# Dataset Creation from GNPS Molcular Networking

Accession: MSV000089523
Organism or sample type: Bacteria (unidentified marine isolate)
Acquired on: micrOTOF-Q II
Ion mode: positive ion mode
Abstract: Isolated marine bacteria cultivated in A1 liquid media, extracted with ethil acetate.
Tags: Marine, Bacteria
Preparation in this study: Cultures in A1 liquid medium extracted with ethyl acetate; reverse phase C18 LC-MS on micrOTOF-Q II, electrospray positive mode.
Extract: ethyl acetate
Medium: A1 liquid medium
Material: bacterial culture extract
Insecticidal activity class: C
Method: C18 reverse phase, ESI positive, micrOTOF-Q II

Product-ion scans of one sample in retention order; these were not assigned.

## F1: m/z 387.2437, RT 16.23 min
[[93.064, 326], [95.033, 370], [99.075, 466], [105.063, 999], [107.086, 814], [110.057, 355], [119.079, 466], [120.033, 318], [121.095, 947], [130.060, 977], [133.109, 451], [135.122, 385], [142.070, 326], [147.089, 496], [169.072, 355], [229.857, 377], [273.108, 547], [279.093, 355], [281.214, 392], [287.142, 303], [295.126, 414], [301.167, 326], [309.155, 422], [316.055, 355], [325.176, 303], [329.202, 725], [347.064, 333], [350.205, 414], [351.192, 303], [353.085, 437], [355.111, 400], [368.086, 562], [369.238, 333], [370.188, 311], [371.230, 666], [385.217, 844]]

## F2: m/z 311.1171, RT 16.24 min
[[50.040, 12], [103.075, 15], [108.058, 13], [117.067, 15], [120.069, 16], [121.096, 15], [122.074, 12], [123.089, 13], [131.042, 12], [131.113, 14], [140.042, 23], [149.072, 20], [193.076, 12], [234.095, 15], [249.108, 15], [255.106, 16], [256.090, 13], [259.170, 14], [263.164, 14], [265.077, 13], [266.146, 24], [267.088, 12], [268.132, 12], [277.197, 18], [279.098, 23], [280.098, 12], [284.164, 12], [292.169, 18], [293.186, 13], [294.160, 23], [295.109, 24], [295.226, 13], [296.125, 15], [308.230, 13], [309.156, 42], [311.119, 999]]

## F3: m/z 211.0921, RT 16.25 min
[[113.039, 35], [114.042, 24], [115.053, 999], [116.055, 139], [117.056, 26], [139.054, 57], [140.049, 311], [141.054, 93], [142.064, 59], [166.062, 22], [167.062, 38], [168.069, 60], [169.076, 131], [193.076, 28], [211.091, 49]]

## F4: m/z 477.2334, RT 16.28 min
[[97.055, 86], [104.048, 77], [110.058, 85], [117.069, 90], [129.068, 81], [130.025, 74], [253.148, 86], [256.102, 77], [264.115, 130], [272.162, 76], [277.114, 92], [284.093, 113], [291.095, 83], [297.126, 97], [309.073, 76], [311.123, 101], [313.135, 83], [332.167, 88], [333.229, 106], [334.297, 79], [340.136, 81], [344.078, 76], [386.256, 200], [387.256, 146], [420.236, 124], [428.155, 77], [430.316, 95], [439.302, 81], [440.210, 79], [441.247, 92], [450.171, 130], [458.290, 92], [460.216, 104], [461.198, 112], [474.277, 148], [475.275, 999]]

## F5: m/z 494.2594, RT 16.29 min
[[83.046, 131], [87.041, 137], [101.055, 999], [102.060, 227], [129.060, 165], [130.034, 148], [169.097, 123], [171.040, 134], [267.174, 137], [272.077, 137], [273.131, 263], [274.135, 168], [280.240, 140], [287.153, 350], [288.172, 148], [291.147, 322], [294.126, 218], [297.175, 123], [299.173, 199], [305.152, 333], [345.079, 165], [352.133, 126], [362.219, 148], [372.130, 148], [373.187, 193], [376.183, 131], [387.104, 193], [389.165, 162], [391.204, 300], [422.201, 134], [429.190, 134], [439.274, 311], [443.301, 143], [450.282, 179], [477.241, 249], [492.278, 252]]

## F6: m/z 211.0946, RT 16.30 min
[[113.037, 55], [114.040, 45], [115.055, 999], [116.054, 182], [117.055, 29], [139.052, 107], [140.049, 558], [141.054, 141], [142.063, 107], [166.061, 43], [167.061, 105], [168.068, 171], [169.076, 353], [170.078, 48], [192.071, 42], [193.079, 92], [211.093, 227]]

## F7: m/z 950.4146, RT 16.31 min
[[95.082, 65], [110.096, 271], [111.102, 117], [127.121, 75], [271.115, 82], [300.186, 75], [301.154, 152], [302.145, 144], [313.154, 73], [327.167, 999], [328.179, 391], [329.180, 78], [330.188, 99], [347.165, 67], [355.154, 96], [361.160, 77], [363.119, 73], [364.149, 92], [366.223, 96], [367.190, 106], [369.204, 66], [381.200, 73], [395.166, 96], [412.191, 96], [413.183, 106], [424.219, 75], [459.159, 79], [475.156, 85], [499.208, 78], [678.372, 117], [740.347, 84], [886.411, 138], [887.411, 518], [887.624, 83], [888.423, 257], [898.418, 66]]

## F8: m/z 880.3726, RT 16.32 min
[[105.028, 266], [243.101, 337], [244.045, 298], [277.159, 246], [293.098, 240], [300.136, 324], [304.090, 240], [327.155, 999], [329.125, 240], [351.208, 240], [352.145, 227], [412.309, 227], [413.148, 234], [416.349, 311], [417.348, 513], [441.118, 363], [441.263, 227], [463.225, 571], [466.128, 253], [473.379, 227], [474.181, 279], [496.157, 266], [502.247, 292], [506.942, 344], [512.176, 240], [525.119, 234], [555.322, 272], [559.193, 246], [569.254, 285], [593.094, 234], [621.171, 234], [630.586, 318], [667.125, 260], [673.175, 234], [817.391, 383], [818.395, 493]]

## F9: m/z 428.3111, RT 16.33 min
[[91.048, 148], [96.038, 398], [98.090, 341], [105.069, 452], [107.086, 324], [128.063, 219], [131.085, 165], [141.066, 175], [148.100, 179], [234.284, 138], [261.135, 145], [267.114, 148], [273.001, 189], [275.240, 186], [288.101, 152], [290.005, 162], [295.106, 297], [305.124, 148], [308.118, 138], [321.224, 152], [327.147, 196], [341.151, 172], [344.084, 162], [355.260, 915], [356.268, 854], [360.283, 155], [373.273, 918], [374.273, 513], [382.348, 999], [383.352, 189], [393.262, 213], [409.192, 226], [409.281, 182], [410.162, 182], [413.225, 142], [426.328, 412]]

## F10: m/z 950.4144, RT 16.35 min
[[96.079, 86], [97.071, 139], [110.099, 353], [125.072, 79], [271.114, 78], [287.136, 78], [297.172, 99], [299.170, 70], [301.153, 244], [302.155, 121], [304.105, 146], [313.136, 77], [314.152, 113], [327.171, 999], [328.169, 605], [329.173, 118], [359.142, 80], [366.192, 193], [367.170, 75], [371.137, 106], [372.147, 84], [373.151, 95], [394.171, 85], [412.177, 140], [421.274, 186], [422.268, 84], [423.188, 138], [430.175, 85], [431.191, 79], [473.157, 90], [741.350, 110], [886.400, 167], [887.421, 727], [888.415, 430], [889.417, 85], [898.439, 185]]

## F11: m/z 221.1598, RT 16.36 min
[[91.047, 876], [96.078, 260], [102.081, 315], [103.049, 308], [105.068, 999], [106.061, 233], [107.074, 335], [109.088, 376], [115.050, 274], [115.129, 89], [117.054, 205], [119.084, 212], [121.097, 205], [135.085, 363], [137.064, 479], [138.095, 240], [143.075, 329], [151.089, 260], [159.115, 96], [193.167, 294]]

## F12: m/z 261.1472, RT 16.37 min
[[91.045, 41], [111.968, 39], [115.042, 97], [116.046, 114], [117.055, 121], [118.065, 124], [119.079, 99], [129.102, 24], [144.880, 32], [148.092, 80], [184.088, 90], [197.183, 44], [246.141, 73], [261.145, 999]]

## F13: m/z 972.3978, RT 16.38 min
[[284.223, 287], [285.152, 307], [289.182, 313], [295.121, 438], [314.137, 313], [349.129, 268], [350.152, 398], [364.161, 274], [368.171, 313], [375.145, 300], [388.148, 438], [434.156, 581], [435.164, 751], [470.247, 313], [473.189, 385], [474.187, 379], [495.154, 359], [519.262, 274], [538.373, 287], [540.254, 281], [541.233, 281], [543.221, 346], [559.312, 300], [564.240, 483], [565.241, 424], [571.257, 287], [587.450, 294], [596.334, 372], [597.241, 398], [621.751, 320], [700.338, 300], [827.298, 268], [837.427, 274], [876.427, 268], [923.216, 300], [972.397, 999]]

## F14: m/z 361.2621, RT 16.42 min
[[95.083, 195], [104.101, 156], [105.068, 591], [107.078, 179], [110.073, 187], [111.079, 156], [114.095, 191], [118.065, 172], [119.088, 233], [128.108, 160], [129.070, 160], [132.076, 183], [133.094, 294], [136.066, 168], [143.075, 275], [147.088, 183], [158.151, 153], [182.056, 153], [253.198, 248], [254.206, 420], [271.206, 999], [272.209, 431], [283.075, 160], [297.209, 175], [307.126, 195], [309.238, 179], [314.159, 160], [324.137, 202], [325.246, 919], [326.255, 461], [327.163, 156], [329.103, 183], [341.288, 187], [343.272, 812], [356.875, 195], [359.223, 336]]

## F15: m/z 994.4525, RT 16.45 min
[[94.063, 100], [110.089, 172], [112.020, 99], [258.086, 125], [314.110, 90], [315.111, 158], [328.137, 260], [329.128, 119], [359.165, 828], [360.171, 449], [362.109, 94], [368.161, 116], [384.176, 92], [385.187, 986], [386.186, 367], [408.221, 135], [409.208, 95], [410.198, 188], [430.171, 109], [437.174, 104], [453.166, 91], [471.169, 95], [473.342, 109], [476.240, 86], [488.175, 103], [497.161, 86], [637.401, 98], [766.378, 186], [767.412, 111], [768.385, 98], [848.410, 90], [930.445, 410], [931.450, 598], [932.440, 216], [933.484, 87], [994.446, 999]]

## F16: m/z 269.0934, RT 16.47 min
[[91.051, 120], [93.052, 79], [102.054, 79], [105.061, 355], [107.046, 100], [111.039, 79], [115.050, 125], [117.060, 106], [121.042, 85], [129.143, 89], [130.065, 131], [140.047, 166], [141.068, 85], [142.048, 71], [143.095, 46], [153.128, 83], [154.103, 37], [155.056, 83], [167.066, 137], [168.081, 193], [169.055, 87], [226.083, 60], [252.093, 79], [254.772, 33], [264.108, 77], [267.150, 77], [269.094, 999]]

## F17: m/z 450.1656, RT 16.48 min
[[91.050, 39], [96.043, 23], [100.070, 42], [103.043, 27], [105.064, 26], [109.077, 25], [119.013, 71], [119.084, 22], [130.099, 25], [132.057, 24], [149.997, 21], [170.054, 20], [199.098, 21], [258.156, 20], [261.123, 22], [280.146, 25], [281.108, 56], [294.083, 21], [298.178, 26], [299.120, 28], [300.058, 24], [305.143, 44], [308.138, 46], [309.168, 23], [341.137, 37], [360.140, 23], [364.066, 21], [369.322, 31], [384.122, 25], [389.150, 278], [390.159, 21], [391.238, 30], [397.296, 24], [433.295, 26], [448.245, 68], [450.166, 999]]

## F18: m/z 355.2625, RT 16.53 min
[[95.007, 148], [105.068, 824], [107.075, 158], [108.083, 164], [109.098, 131], [115.061, 178], [119.077, 154], [121.063, 134], [125.043, 161], [129.070, 154], [130.067, 241], [134.090, 154], [255.097, 137], [259.168, 134], [267.168, 188], [273.266, 181], [276.111, 258], [285.185, 137], [289.070, 144], [290.154, 999], [291.136, 198], [295.227, 151], [298.109, 258], [307.180, 137], [308.080, 204], [309.107, 191], [309.242, 171], [310.086, 359], [313.218, 151], [325.823, 154], [326.080, 137], [335.160, 137], [337.261, 171], [338.171, 318], [339.227, 178], [353.174, 174]]

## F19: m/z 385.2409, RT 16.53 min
[[95.079, 375], [97.061, 406], [105.071, 757], [107.081, 967], [108.043, 296], [112.040, 632], [117.062, 312], [128.102, 694], [143.066, 304], [145.129, 312], [174.097, 312], [178.118, 429], [186.091, 312], [194.078, 343], [226.258, 320], [255.073, 328], [261.111, 296], [266.111, 531], [267.094, 312], [277.218, 296], [284.134, 343], [297.000, 367], [297.162, 382], [299.264, 406], [309.172, 296], [318.211, 375], [321.241, 296], [326.212, 429], [327.154, 343], [331.189, 999], [343.230, 375], [349.209, 312], [366.103, 336], [367.231, 726], [368.211, 648], [369.168, 320]]

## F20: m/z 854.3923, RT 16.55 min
[[109.103, 131], [110.091, 161], [282.136, 158], [296.163, 140], [299.143, 161], [306.153, 149], [307.123, 140], [326.046, 149], [330.149, 123], [359.025, 137], [373.285, 126], [385.229, 140], [427.255, 123], [432.171, 283], [433.182, 117], [437.233, 126], [449.183, 199], [470.203, 117], [474.172, 117], [476.149, 149], [484.263, 140], [485.226, 129], [486.154, 131], [487.114, 129], [509.205, 126], [520.239, 123], [546.248, 295], [607.240, 131], [616.230, 123], [645.357, 213], [790.389, 187], [791.407, 879], [791.614, 155], [792.397, 999], [793.384, 365], [854.399, 155]]

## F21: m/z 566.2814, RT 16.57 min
[[101.059, 228], [137.071, 100], [141.063, 87], [155.075, 153], [259.111, 256], [263.092, 99], [273.135, 500], [274.128, 117], [277.119, 220], [291.151, 307], [292.153, 89], [309.157, 227], [339.147, 87], [341.155, 200], [345.168, 284], [348.137, 90], [359.169, 764], [360.161, 220], [367.181, 89], [369.139, 97], [372.161, 87], [377.187, 999], [378.202, 123], [384.159, 97], [410.155, 92], [445.201, 324], [446.204, 107], [447.106, 89], [463.226, 427], [478.339, 89], [505.205, 85], [547.141, 84], [549.248, 168], [563.327, 155], [564.234, 186], [564.332, 145]]

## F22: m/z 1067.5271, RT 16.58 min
[[110.100, 34], [156.011, 24], [314.139, 48], [332.140, 49], [336.028, 26], [389.273, 20], [414.229, 50], [435.119, 23], [440.248, 80], [442.244, 34], [456.243, 31], [459.289, 21], [468.242, 999], [469.247, 276], [470.262, 77], [484.226, 36], [486.243, 36], [493.275, 20], [525.267, 28], [527.292, 47], [541.176, 33], [544.255, 26], [548.419, 22], [569.224, 31], [587.274, 39], [588.267, 23], [617.279, 20], [626.254, 22], [662.356, 23], [870.365, 20], [1065.517, 47], [1067.525, 320]]

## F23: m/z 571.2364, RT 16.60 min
[[49.938, 7], [92.051, 8], [93.055, 8], [97.005, 9], [145.039, 8], [157.097, 8], [270.164, 8], [286.220, 7], [295.121, 45], [296.114, 12], [299.112, 15], [323.119, 8], [327.185, 9], [333.102, 8], [336.120, 7], [347.135, 7], [349.174, 9], [357.114, 9], [359.124, 7], [379.216, 12], [381.145, 35], [385.113, 11], [399.154, 8], [400.211, 8], [412.334, 8], [413.263, 8], [467.183, 34], [485.204, 20], [508.323, 8], [538.166, 10], [554.314, 12], [555.186, 9], [568.297, 13], [569.250, 14], [569.723, 10], [571.238, 999]]

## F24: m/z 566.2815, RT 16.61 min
[[95.013, 115], [101.065, 154], [105.061, 120], [121.032, 96], [121.095, 94], [128.063, 89], [155.066, 296], [169.096, 96], [266.116, 94], [268.063, 91], [270.132, 92], [273.132, 784], [277.127, 231], [287.114, 146], [291.145, 490], [309.148, 266], [312.152, 89], [333.169, 91], [334.155, 154], [336.168, 91], [341.153, 263], [345.154, 740], [359.169, 999], [363.154, 122], [377.182, 487], [378.183, 115], [379.074, 89], [415.194, 96], [431.194, 165], [439.280, 94], [445.201, 253], [463.220, 529], [482.740, 92], [549.285, 126], [563.339, 213], [564.323, 198]]

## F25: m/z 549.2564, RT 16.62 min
[[110.057, 453], [117.069, 410], [141.069, 641], [272.136, 393], [274.086, 658], [289.179, 436], [309.090, 461], [326.118, 393], [342.131, 487], [347.086, 384], [349.167, 376], [350.148, 572], [352.050, 384], [358.196, 376], [359.160, 410], [360.159, 436], [361.126, 418], [373.116, 401], [378.107, 504], [385.178, 461], [403.174, 487], [412.126, 376], [415.332, 615], [421.182, 623], [443.221, 393], [444.136, 854], [450.331, 862], [456.154, 376], [500.824, 401], [517.265, 376], [530.226, 384], [533.386, 444], [534.209, 418], [546.330, 598], [547.243, 632], [547.355, 999]]

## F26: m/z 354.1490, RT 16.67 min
[[96.083, 77], [105.070, 237], [107.035, 73], [107.091, 86], [108.062, 69], [109.046, 93], [112.039, 77], [117.069, 80], [119.094, 71], [132.066, 108], [133.072, 65], [169.059, 77], [263.065, 75], [269.160, 133], [276.159, 75], [285.189, 140], [287.184, 95], [289.199, 73], [290.153, 839], [291.155, 248], [292.141, 77], [293.093, 73], [299.116, 95], [302.217, 80], [309.167, 73], [310.084, 67], [312.084, 82], [317.194, 106], [319.168, 105], [322.102, 121], [324.087, 65], [328.219, 71], [335.228, 84], [337.215, 127], [352.195, 105], [354.146, 999]]

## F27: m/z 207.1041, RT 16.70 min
[[86.979, 48], [91.047, 163], [94.022, 167], [94.091, 78], [102.041, 100], [103.051, 550], [104.013, 59], [105.066, 275], [107.043, 234], [107.126, 97], [108.065, 41], [108.125, 41], [115.048, 999], [116.058, 182], [117.071, 271], [121.045, 193], [131.044, 200], [133.029, 119], [134.999, 193], [207.105, 115]]

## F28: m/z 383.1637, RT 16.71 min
[[91.054, 32], [103.050, 33], [105.068, 68], [107.079, 43], [112.132, 35], [115.059, 49], [118.069, 50], [119.041, 30], [252.103, 35], [266.029, 40], [266.129, 999], [267.130, 186], [268.140, 126], [269.173, 36], [279.121, 31], [283.250, 32], [285.170, 40], [294.128, 303], [296.151, 34], [297.707, 57], [303.091, 33], [325.108, 31], [329.217, 66], [342.195, 31], [347.224, 75], [348.356, 40], [349.202, 31], [357.917, 33], [359.750, 34], [363.243, 33], [364.127, 36], [365.197, 30], [366.179, 33], [369.059, 34], [381.149, 36], [381.270, 108]]

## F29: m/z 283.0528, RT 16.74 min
[[91.049, 31], [105.067, 93], [108.102, 52], [110.054, 26], [113.053, 48], [119.070, 29], [122.079, 58], [125.092, 48], [127.040, 66], [128.050, 51], [130.041, 71], [135.087, 56], [143.056, 53], [171.089, 21], [172.076, 48], [247.259, 35], [253.120, 48], [254.054, 30], [259.129, 36], [263.744, 18], [264.138, 49], [265.034, 168], [266.162, 115], [268.259, 44], [268.991, 17], [269.206, 22], [281.008, 41], [283.053, 999]]

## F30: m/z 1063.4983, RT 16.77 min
[[110.095, 87], [112.018, 58], [313.146, 36], [314.136, 77], [370.196, 54], [383.192, 58], [414.238, 401], [415.223, 62], [417.190, 66], [421.262, 106], [422.195, 68], [440.253, 828], [441.252, 215], [442.257, 72], [474.238, 47], [479.253, 35], [480.261, 64], [481.267, 52], [484.238, 49], [486.218, 39], [507.240, 64], [525.259, 73], [543.241, 70], [553.271, 38], [569.251, 40], [587.245, 93], [588.238, 37], [706.434, 46], [835.418, 72], [836.436, 59], [837.434, 37], [899.429, 43], [999.486, 151], [1000.493, 110], [1001.506, 40], [1063.497, 999]]

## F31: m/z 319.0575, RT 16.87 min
[[99.080, 83], [105.029, 65], [107.101, 51], [113.069, 72], [119.063, 61], [128.059, 56], [130.060, 40], [134.067, 40], [137.082, 52], [147.083, 47], [162.093, 51], [188.114, 62], [247.025, 52], [256.137, 98], [257.193, 56], [258.128, 68], [259.147, 34], [263.153, 44], [270.180, 47], [273.126, 103], [275.069, 56], [276.189, 47], [277.227, 59], [285.079, 35], [288.154, 34], [300.134, 59], [301.093, 48], [302.075, 56], [302.243, 77], [303.235, 62], [304.019, 72], [305.048, 53], [316.112, 55], [317.136, 76], [317.334, 70], [319.060, 999]]

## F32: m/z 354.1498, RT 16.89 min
[[91.054, 79], [103.055, 101], [104.046, 62], [105.066, 84], [107.090, 69], [108.038, 76], [109.093, 63], [117.033, 71], [119.086, 76], [121.065, 96], [144.055, 68], [193.853, 65], [253.093, 80], [268.224, 65], [269.118, 88], [278.107, 112], [280.107, 68], [282.059, 88], [283.319, 74], [290.146, 999], [291.163, 251], [292.159, 62], [293.175, 63], [297.074, 485], [309.171, 85], [317.192, 84], [321.135, 79], [326.139, 69], [335.206, 153], [336.131, 63], [337.171, 77], [338.196, 71], [339.124, 172], [339.225, 76], [352.155, 122], [354.153, 999]]

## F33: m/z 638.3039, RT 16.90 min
[[147.103, 49], [155.077, 81], [259.122, 116], [274.144, 71], [277.133, 115], [283.134, 50], [285.137, 55], [294.233, 63], [315.044, 52], [319.046, 67], [327.141, 184], [340.141, 65], [343.181, 63], [344.135, 70], [345.152, 999], [346.145, 164], [347.163, 59], [352.164, 50], [363.165, 311], [364.162, 50], [365.058, 205], [387.158, 64], [390.132, 60], [431.196, 457], [432.198, 58], [445.130, 71], [449.205, 240], [517.215, 228], [535.245, 260], [586.182, 56], [603.260, 158], [605.197, 55], [620.334, 108], [621.303, 58], [636.354, 89], [638.310, 98]]

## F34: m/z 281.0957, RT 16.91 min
[[93.051, 41], [104.064, 59], [105.069, 89], [106.064, 92], [109.094, 74], [110.105, 40], [121.055, 38], [127.059, 48], [128.038, 60], [129.065, 40], [130.062, 72], [131.077, 46], [140.039, 69], [141.055, 69], [143.073, 15], [144.063, 49], [153.118, 39], [155.055, 44], [166.041, 13], [167.055, 134], [168.062, 188], [169.046, 19], [185.092, 34], [211.087, 49], [222.074, 35], [223.079, 19], [248.161, 41], [249.064, 457], [250.059, 61], [254.920, 11], [262.849, 9], [279.149, 48], [281.093, 999]]

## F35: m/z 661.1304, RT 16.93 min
[[113.053, 63], [137.089, 58], [227.871, 60], [283.135, 63], [296.195, 59], [312.105, 56], [319.059, 999], [320.069, 234], [323.178, 80], [330.096, 58], [332.176, 95], [335.168, 73], [352.147, 79], [354.150, 183], [360.066, 100], [363.207, 232], [364.190, 73], [365.062, 859], [365.225, 128], [366.064, 124], [366.265, 61], [367.138, 70], [369.124, 84], [377.127, 73], [396.081, 58], [399.245, 60], [402.161, 69], [406.082, 65], [416.170, 94], [434.042, 71], [455.078, 58], [579.258, 73], [614.230, 68], [641.285, 59], [645.253, 71], [659.226, 961]]

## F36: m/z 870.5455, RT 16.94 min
[[108.043, 603], [121.076, 999], [136.069, 637], [275.088, 620], [276.101, 672], [282.059, 568], [283.072, 655], [289.021, 637], [289.112, 827], [297.129, 947], [304.121, 740], [305.100, 861], [319.187, 879], [355.262, 758], [362.099, 775], [369.151, 982], [382.251, 586], [387.067, 792], [390.158, 723], [400.217, 861], [406.233, 999], [413.291, 775], [426.297, 844], [449.102, 999], [458.110, 637], [469.231, 844], [488.141, 603], [529.155, 620], [530.134, 603], [542.135, 603], [557.148, 672], [614.354, 655], [615.215, 603], [630.424, 603], [759.349, 775], [809.255, 586]]

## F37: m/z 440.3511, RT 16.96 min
[[98.011, 11], [105.071, 36], [107.085, 21], [108.071, 16], [109.094, 26], [117.066, 19], [147.108, 11], [281.157, 12], [298.173, 33], [326.286, 12], [352.258, 11], [380.333, 525], [380.820, 11], [380.937, 12], [381.329, 91], [382.350, 63], [383.333, 17], [384.214, 11], [386.235, 11], [387.274, 14], [405.258, 19], [424.212, 11], [438.299, 23], [440.348, 999]]

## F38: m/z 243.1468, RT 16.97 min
[[91.049, 220], [92.053, 209], [95.077, 52], [99.077, 246], [105.072, 366], [107.081, 235], [109.987, 105], [115.057, 235], [116.073, 214], [117.092, 220], [119.055, 157], [127.044, 319], [128.058, 999], [129.072, 601], [131.066, 173], [134.106, 131], [141.099, 152], [142.076, 288], [153.068, 68], [155.052, 246], [155.167, 73], [156.043, 214], [158.899, 99], [168.909, 105], [182.094, 209], [223.083, 277]]

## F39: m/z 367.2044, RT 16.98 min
[[103.053, 180], [105.067, 146], [107.070, 49], [108.058, 55], [115.075, 40], [118.071, 87], [119.076, 103], [120.078, 49], [123.073, 61], [124.080, 63], [129.069, 74], [130.061, 72], [147.084, 100], [174.121, 82], [203.146, 45], [219.161, 45], [255.149, 62], [262.130, 55], [267.097, 43], [268.131, 999], [268.251, 49], [269.134, 123], [269.217, 47], [278.147, 65], [283.151, 48], [287.029, 43], [301.738, 40], [303.210, 49], [308.136, 64], [321.121, 61], [331.207, 40], [334.202, 42], [348.186, 39], [351.224, 45], [352.080, 43], [365.265, 84]]

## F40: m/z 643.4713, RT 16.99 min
[[98.089, 43], [110.062, 30], [259.098, 37], [266.100, 28], [273.161, 30], [279.153, 25], [281.093, 51], [282.095, 32], [304.067, 23], [315.158, 24], [316.109, 96], [317.115, 47], [322.133, 27], [331.179, 34], [335.206, 33], [347.166, 29], [348.143, 28], [349.192, 45], [353.191, 26], [361.238, 23], [367.134, 25], [373.132, 23], [383.103, 34], [389.166, 25], [395.145, 26], [398.144, 26], [411.303, 25], [453.161, 35], [471.211, 23], [472.128, 23], [537.235, 25], [539.216, 25], [624.281, 23], [626.363, 36], [641.393, 34], [643.469, 999]]
